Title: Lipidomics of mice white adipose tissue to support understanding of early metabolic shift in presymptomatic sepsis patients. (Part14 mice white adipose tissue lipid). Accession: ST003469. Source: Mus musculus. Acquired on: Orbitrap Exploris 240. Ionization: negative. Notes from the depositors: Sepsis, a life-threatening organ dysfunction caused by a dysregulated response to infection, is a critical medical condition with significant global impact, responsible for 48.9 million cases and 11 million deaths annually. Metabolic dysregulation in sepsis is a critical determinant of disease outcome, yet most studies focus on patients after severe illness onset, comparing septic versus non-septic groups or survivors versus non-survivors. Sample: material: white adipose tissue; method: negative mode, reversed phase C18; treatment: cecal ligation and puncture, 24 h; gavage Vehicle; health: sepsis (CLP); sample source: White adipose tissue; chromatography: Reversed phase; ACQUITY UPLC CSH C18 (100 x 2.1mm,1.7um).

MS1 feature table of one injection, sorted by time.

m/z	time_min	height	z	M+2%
863.163	9.59	1.5e5	-	-
1030.118	9.60	1.8e5	1	105
727.107	9.61	9.6e5	-	-
729.106	9.61	5.1e5	-	-
940.550	9.61	4.0e5	-	-
975.104	9.61	3.9e5	-	-
962.079	9.61	2.8e5	1	60
946.182	9.61	2.5e5	1	40
888.537	9.61	2.0e5	1	29
889.197	9.61	1.9e5	1	80
875.144	9.61	1.9e5	-	-
934.216	9.61	1.5e5	-	-
907.207	9.62	9.0e5	1	73
1021.199	9.62	6.2e5	1	72
943.183	9.62	3.3e5	1	-
795.550	9.62	2.7e5	-	-
921.150	9.62	2.3e5	1	95
1063.489	9.62	1.9e5	-	-
960.078	9.62	1.7e5	1	-
822.154	9.62	1.7e5	1	-
877.144	9.62	1.4e5	1	-
1006.124	9.63	5.8e5	1	81
977.171	9.63	1.4e5	-	-
970.201	9.64	2.4e5	1	81
945.182	9.65	4.3e5	-	-
996.096	9.65	2.5e5	1	101
876.145	9.65	1.4e5	-	-
801.126	9.70	1.7e5	-	-
774.543	9.71	2.6e5	1	18
760.528	9.71	2.3e5	1	-
802.127	9.71	1.4e5	-	-
724.309	9.72	2.3e5	1	85
697.346	9.72	1.9e5	1	92
595.100	9.73	1.5e5	1	-
981.224	9.74	1.6e5	1	95
669.403	9.75	1.6e5	-	-
766.538	9.76	2.7e5	1	-
608.506	9.76	2.1e5	1	-
346.018	9.76	2.1e5	-	-
810.526	9.76	1.8e5	1	-
203.087	9.77	3.5e5	-	-
838.597	9.77	3.2e5	1	19
595.488	9.77	2.2e5	1	-
1120.524	9.77	1.9e5	1	30
724.528	9.78	7.0e5	1	-
536.504	9.78	4.6e5	1	-
990.565	9.78	4.4e5	-	-
847.564	9.78	1.8e5	-	-
652.473	9.79	8.2e5	1	-
621.521	9.79	2.1e5	1	-
872.498	9.79	1.5e5	1	-
1086.129	9.81	6.5e5	1	61
1013.089	9.81	2.7e5	1	88
879.214	9.81	1.4e5	-	-
679.432	9.81	1.3e5	1	-
1085.128	9.82	5.9e5	-	-
877.215	9.82	1.6e5	-	-
878.216	9.82	1.5e5	-	-
951.233	9.82	1.4e5	-	-
743.138	9.83	2.1e5	-	-
1016.088	9.83	1.6e5	1	-
997.076	9.83	1.4e5	-	-
507.121	9.83	1.3e5	-	-
845.566	9.84	5.0e5	1	-
461.116	9.84	3.5e5	1	31
912.549	9.84	2.8e5	-	-
968.571	9.84	2.7e5	1	38
1059.568	9.84	2.6e5	1	32
297.047	9.84	2.4e5	-	-
1089.126	9.84	2.3e5	1	-
594.123	9.84	1.7e5	-	-
1042.512	9.84	1.4e5	-	-
858.526	9.85	4.5e5	1	-
906.553	9.85	3.7e5	1	-
991.569	9.85	2.9e5	1	-
1114.508	9.85	2.5e5	-	-
1046.522	9.85	2.3e5	-	-
974.524	9.85	2.2e5	1	-
921.500	9.85	1.6e5	-	-
1006.538	9.85	1.4e5	1	-
871.580	9.86	3.5e5	1	-
844.562	9.87	7.9e5	-	-
593.122	9.87	3.5e5	-	-
938.552	9.87	3.0e5	1	-
491.359	9.87	2.4e5	-	-
1000.522	9.87	2.0e5	1	-
914.550	9.87	1.4e5	-	-
925.587	9.87	1.3e5	-	-
1052.536	9.88	5.4e5	1	-
920.497	9.89	2.8e5	-	-
1182.495	9.89	1.3e5	-	-
1045.518	9.90	3.3e5	-	-
833.600	9.90	2.0e5	1	-
898.577	9.91	3.7e5	1	-
1113.505	9.91	2.1e5	-	-
995.075	9.91	1.6e5	-	-
820.563	9.91	1.4e5	-	-
239.903	9.92	1.9e5	-	-
960.548	9.92	1.8e5	1	-
1068.509	9.92	1.4e5	1	-
1025.161	9.94	5.3e5	1	89
913.553	9.94	1.3e5	-	-
1071.166	9.95	5.5e5	1	86
207.976	9.95	2.7e5	-	-
992.072	9.95	2.3e5	-	-
880.606	9.97	8.3e5	1	16
993.073	9.98	2.2e5	1	-
352.853	9.98	2.2e5	-	-
271.921	9.98	2.0e5	-	-
1058.042	9.98	1.8e5	1	38
227.894	9.98	1.7e5	-	-
1056.043	9.98	1.5e5	1	-
984.041	9.98	1.5e5	1	53
239.949	9.99	5.5e5	-	-
744.367	9.99	2.6e5	-	-
313.968	9.99	1.6e5	-	-
725.442	10.00	5.9e5	1	-
299.002	10.01	3.5e5	-	-
215.868	10.02	5.1e5	-	-
217.866	10.02	3.2e5	-	-
729.307	10.02	2.5e5	-	-
231.918	10.02	2.1e5	-	-
770.314	10.02	1.3e5	-	-
502.138	10.03	2.7e5	1	-
769.449	10.03	1.6e5	1	-
720.471	10.03	1.3e5	-	-
653.481	10.04	7.9e5	1	9
721.468	10.04	5.2e5	1	11
736.528	10.04	2.1e5	1	-
652.484	10.04	2.0e5	-	-
775.549	10.06	1.6e5	-	-
778.345	10.06	1.5e5	1	64
728.304	10.07	6.3e5	-	-
219.845	10.08	7.8e5	-	-
261.892	10.08	2.8e5	-	-
504.134	10.08	1.8e5	-	-
221.842	10.09	5.0e5	-	-
242.943	10.09	2.8e5	-	-
747.316	10.09	1.4e5	1	71
207.837	10.10	3.9e5	-	-
257.819	10.10	1.5e5	-	-
255.822	10.10	1.5e5	-	-
263.889	10.11	1.9e5	-	-
492.109	10.11	1.5e5	1	98
205.840	10.12	3.6e5	-	-
229.920	10.13	2.8e5	-	-
1021.182	10.13	1.7e5	1	64
1020.181	10.13	1.4e5	-	-
341.049	10.14	2.5e5	-	-
229.874	10.17	2.6e5	-	-
745.138	10.17	2.2e5	-	-
777.612	10.17	1.4e5	1	-
256.955	10.18	5.7e5	-	-
983.205	10.18	2.8e5	1	85
210.950	10.19	7.1e5	-	-
766.539	10.19	2.1e5	1	16
1074.092	10.19	1.5e5	1	-
221.025	10.20	8.2e5	-	-
1080.191	10.20	1.9e5	-	-
522.195	10.20	1.9e5	-	-
1102.089	10.20	1.6e5	1	-
1040.117	10.20	1.4e5	-	-
863.599	10.20	1.3e5	-	-
1028.536	10.21	6.4e5	1	23
595.100	10.21	3.5e5	1	30
1045.516	10.21	1.4e5	-	-
961.552	10.22	8.0e5	1	-
806.105	10.22	2.5e5	1	-
848.584	10.22	1.8e5	-	-
1091.509	10.22	1.5e5	1	-
1007.166	10.22	1.4e5	1	69
677.516	10.22	1.4e5	-	-
803.105	10.23	7.9e5	1	-
724.528	10.23	3.2e5	1	13
967.568	10.23	3.1e5	1	-
862.595	10.23	2.6e5	-	-
944.570	10.23	2.5e5	-	-
1011.202	10.23	2.4e5	1	-
1081.187	10.23	1.7e5	1	35
608.526	10.24	1.0e6	1	10
821.566	10.24	4.6e5	-	-
888.550	10.24	3.3e5	1	-
830.674	10.24	2.3e5	-	-
1079.187	10.24	2.1e5	-	-
598.496	10.24	1.7e5	1	-
707.442	10.24	1.5e5	-	-
1014.200	10.24	1.4e5	-	-
1034.554	10.24	1.4e5	-	-
914.552	10.25	3.3e5	1	-
976.521	10.25	2.0e5	1	76
921.151	10.25	1.7e5	1	80
1072.094	10.25	1.5e5	-	-
847.580	10.26	3.9e5	-	-
1036.116	10.26	3.7e5	1	95
1035.567	10.26	3.7e5	1	-
352.853	10.26	2.8e5	-	-
231.932	10.26	2.6e5	-	-
241.946	10.26	2.6e5	-	-
1017.523	10.26	2.0e5	-	-
1018.513	10.26	1.7e5	1	-
